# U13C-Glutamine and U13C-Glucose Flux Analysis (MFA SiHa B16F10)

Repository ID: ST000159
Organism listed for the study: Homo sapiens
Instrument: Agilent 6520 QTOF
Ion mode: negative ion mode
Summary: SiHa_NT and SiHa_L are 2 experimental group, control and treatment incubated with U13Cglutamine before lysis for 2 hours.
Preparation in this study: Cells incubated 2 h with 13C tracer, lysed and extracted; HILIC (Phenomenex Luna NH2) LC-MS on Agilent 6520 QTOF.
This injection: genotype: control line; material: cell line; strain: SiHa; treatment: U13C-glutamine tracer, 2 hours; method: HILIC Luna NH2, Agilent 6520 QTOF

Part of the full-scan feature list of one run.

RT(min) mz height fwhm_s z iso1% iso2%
12.67 198.965 5.7e3 126 - - -
12.87 294.903 6.2e3 64 - - -
12.88 254.960 6.7e3 140 1 14 -
12.95 136.937 5.4e3 209 - - -
13.00 167.021 5.3e3 18 - - -
13.02 188.939 1.3e4 63 - - -
13.07 156.953 4.7e3 60 - - -
13.07 122.968 4.2e3 55 - - -
13.08 194.940 6.2e3 88 - - -
13.08 228.932 4.7e3 58 - - -
13.15 116.964 7.0e3 66 - - -
13.15 333.060 6.3e3 19 - - -
13.18 98.953 3.4e3 58 - - -
13.30 194.006 3.4e3 18 - - -
13.35 158.028 1.2e4 20 - - -
13.37 154.014 2.2e4 20 - - -
13.38 335.029 3.8e3 16 - - -
13.38 331.016 3.4e3 13 - - -
13.40 313.047 3.8e3 16 - - -
13.40 289.060 3.4e3 13 - - -
13.42 132.033 1.2e5 20 - - -
13.42 136.046 7.2e4 20 - - -
13.42 295.078 3.8e3 15 - - -
13.43 135.043 1.6e4 20 - - -
13.43 134.039 1.5e4 21 - - -
13.43 291.066 1.3e4 14 - - -
13.43 287.052 1.1e4 15 1 16 -
13.43 350.049 4.8e3 19 - - -
13.45 115.006 6.2e3 21 - - -
13.45 327.063 4.2e3 19 - - -
13.45 332.079 4.1e3 18 - - -
13.45 88.043 3.8e3 18 - - -
13.47 323.050 6.7e3 19 1 20 24
13.47 308.090 3.8e3 8 - - -
13.48 301.066 1.5e4 18 - - -
13.48 305.081 1.0e4 18 - - -
13.50 310.097 9.9e3 18 - - -
13.50 328.066 8.0e3 19 - - -
13.50 304.078 5.5e3 19 - - -
13.50 345.032 4.6e3 14 - - -
